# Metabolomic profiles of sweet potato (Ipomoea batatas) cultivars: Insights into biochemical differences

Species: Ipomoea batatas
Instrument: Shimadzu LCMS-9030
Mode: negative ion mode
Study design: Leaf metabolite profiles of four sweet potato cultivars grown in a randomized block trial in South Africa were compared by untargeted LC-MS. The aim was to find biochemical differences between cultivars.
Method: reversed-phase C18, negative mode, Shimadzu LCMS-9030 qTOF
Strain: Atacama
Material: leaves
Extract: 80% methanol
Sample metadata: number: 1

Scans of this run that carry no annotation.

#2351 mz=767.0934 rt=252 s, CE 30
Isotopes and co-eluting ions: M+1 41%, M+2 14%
pk 315.0510 100
pk 395.0087 28
pk 267.0899 3
pk 269.0879 3
pk 268.0938 1
pk 316.3222 1

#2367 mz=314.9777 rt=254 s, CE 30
pk 165.0189 100
pk 121.0307 45
pk 300.0272 27
pk 149.9956 10
pk 151.0030 8
pk 272.0327 7
pk 149.0249 7
pk 124.0164 7
pk 244.0352 6
pk 241.0469 6
pk 109.0294 5
pk 271.0255 5
pk 228.0427 5
pk 255.0303 4
pk 259.0618 4
pk 193.0137 4
pk 207.0314 4
pk 163.0050 4
pk 216.0420 4
pk 148.0129 4
pk 121.9672 3

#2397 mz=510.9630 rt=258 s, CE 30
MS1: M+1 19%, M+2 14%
pk 431.0063 100
pk 313.0362 20
pk 415.9831 16
pk 161.0229 14
pk 430.9240 3
pk 349.1891 2

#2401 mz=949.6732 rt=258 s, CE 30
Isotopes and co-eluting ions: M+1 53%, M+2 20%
pk 903.6663 100
pk 949.6718 15
pk 903.4544 2
pk 904.3908 1
pk 903.5470 1
pk 903.8079 1

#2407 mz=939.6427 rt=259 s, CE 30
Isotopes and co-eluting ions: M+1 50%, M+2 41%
pk 939.6426 100
pk 395.9753 3
pk 456.4212 2

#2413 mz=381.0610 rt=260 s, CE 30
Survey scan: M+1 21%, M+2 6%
pk 321.0411 100
pk 277.0505 59
pk 264.0422 56
pk 381.0622 34
pk 278.0581 27
pk 284.0317 20
pk 299.0562 15
pk 255.0285 12
pk 286.0405 12
pk 151.0031 9
pk 257.0373 8
pk 301.0626 7
pk 227.0361 7
pk 161.9950 6
pk 256.0382 6
pk 178.9964 5
pk 364.0538 4
pk 258.0412 4
pk 211.0366 4
pk 301.0368 4

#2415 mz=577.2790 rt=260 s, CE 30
pk 161.0237 100
pk 162.0291 32
pk 531.2839 30
pk 135.0454 29
pk 149.0440 29
pk 191.0553 25
pk 251.0776 21
pk 131.0343 20

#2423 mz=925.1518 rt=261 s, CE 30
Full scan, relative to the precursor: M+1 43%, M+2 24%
pk 409.0245 100
pk 329.0670 21
pk 314.0446 3
pk 410.0157 1
pk 361.1446 1

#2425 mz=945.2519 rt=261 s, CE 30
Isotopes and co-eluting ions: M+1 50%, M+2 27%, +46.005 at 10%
pk 409.0240 100
pk 329.0676 24
pk 529.1740 7
pk 379.0119 2
pk 412.3575 2
pk 313.9478 1

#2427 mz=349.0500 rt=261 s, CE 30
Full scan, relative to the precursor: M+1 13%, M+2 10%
pk 234.0226 100
pk 201.9969 32
pk 250.0541 21
pk 202.0335 20
pk 262.0570 15
pk 247.0293 14
pk 174.0021 10
pk 188.0159 10
pk 221.0286 10
pk 248.0423 9
pk 183.0296 7

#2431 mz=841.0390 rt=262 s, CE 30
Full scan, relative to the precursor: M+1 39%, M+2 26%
pk 409.0236 100
pk 329.0669 64
pk 431.0084 27
pk 485.1122 16
pk 353.0859 5
pk 314.0443 5
pk 647.1456 4
pk 179.0358 4
pk 311.0554 4
pk 267.0942 3

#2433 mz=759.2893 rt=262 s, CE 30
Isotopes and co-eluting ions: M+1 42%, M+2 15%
pk 683.2744 100
pk 560.2036 42
pk 607.2582 32
pk 639.2836 28
pk 651.2399 24
pk 592.2306 23
pk 546.1898 23
pk 715.2990 22
pk 547.2386 20
pk 409.0239 14
pk 329.0676 13
pk 591.2285 10
pk 456.1910 9
pk 516.2133 8
pk 597.2618 7
pk 591.3977 4
pk 358.1544 4
pk 698.8521 3

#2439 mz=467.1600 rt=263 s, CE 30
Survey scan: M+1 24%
pk 467.1589 100
pk 161.0241 7
pk 241.0027 3
pk 193.0542 3
pk 329.0679 2

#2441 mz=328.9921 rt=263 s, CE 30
pk 299.0195 100
pk 271.0253 57
pk 285.0402 8
pk 314.0430 7
pk 227.0350 5
pk 270.0128 4
pk 243.0282 4

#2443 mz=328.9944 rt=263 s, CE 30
pk 299.0207 100
pk 271.0253 73
pk 243.0310 14
pk 314.0405 9
pk 227.0340 7
pk 285.0405 5
pk 199.0400 4

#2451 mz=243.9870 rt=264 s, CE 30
pk 242.0220 100
pk 149.0046 34
pk 214.0273 28
pk 227.0356 28
pk 241.0151 26
pk 198.0313 25
pk 226.0280 22
pk 165.0178 17
pk 182.0379 14
pk 186.0313 12

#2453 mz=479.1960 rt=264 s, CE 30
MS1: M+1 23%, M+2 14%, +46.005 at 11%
pk 479.1968 100
pk 256.9978 10
pk 177.0409 6
pk 225.0081 4

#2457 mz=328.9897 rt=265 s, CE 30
pk 299.0201 100
pk 271.0244 76
pk 314.0418 14
pk 243.0305 10
pk 227.0326 5
pk 194.0466 5

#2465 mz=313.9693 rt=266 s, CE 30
pk 271.0241 100
pk 299.0203 66
pk 243.0303 32
pk 199.0390 18
pk 227.0356 16

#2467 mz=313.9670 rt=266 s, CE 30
pk 271.0245 100
pk 299.0202 27
pk 199.0397 14
pk 227.0380 6

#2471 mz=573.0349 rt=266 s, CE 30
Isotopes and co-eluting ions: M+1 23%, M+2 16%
pk 299.0192 100
pk 300.0268 67
pk 161.0237 63
pk 493.2991 30
pk 271.0260 17
pk 573.0402 15
pk 301.0341 15
pk 529.1729 14
pk 379.9807 10
pk 315.0510 10
pk 313.0372 9
pk 314.0426 5

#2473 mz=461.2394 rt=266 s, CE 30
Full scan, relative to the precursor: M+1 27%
pk 165.1269 100
pk 183.1390 70

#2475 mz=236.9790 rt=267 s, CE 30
pk 199.0388 100

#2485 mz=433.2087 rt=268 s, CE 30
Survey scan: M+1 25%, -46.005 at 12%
pk 204.0084 100

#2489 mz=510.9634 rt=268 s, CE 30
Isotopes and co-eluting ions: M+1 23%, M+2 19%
pk 431.0067 100
pk 313.0348 21
pk 415.9801 15
pk 161.0247 6
pk 335.0169 4
pk 431.7730 2

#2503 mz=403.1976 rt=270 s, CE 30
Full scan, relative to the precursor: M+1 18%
pk 283.1345 100

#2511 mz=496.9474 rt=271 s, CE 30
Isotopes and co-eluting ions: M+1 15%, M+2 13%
pk 416.9893 100
pk 314.0423 51
pk 313.0350 21
pk 193.0528 16

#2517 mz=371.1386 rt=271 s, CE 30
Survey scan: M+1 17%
pk 371.1397 100
pk 241.0023 13
pk 133.0294 11
pk 120.8425 9

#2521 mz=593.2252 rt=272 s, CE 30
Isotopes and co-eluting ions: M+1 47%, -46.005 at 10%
pk 161.0241 100
pk 549.2354 48
pk 179.0338 23
pk 133.0277 11
pk 136.0453 4

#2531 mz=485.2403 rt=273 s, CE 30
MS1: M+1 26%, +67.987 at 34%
pk 228.4487 100
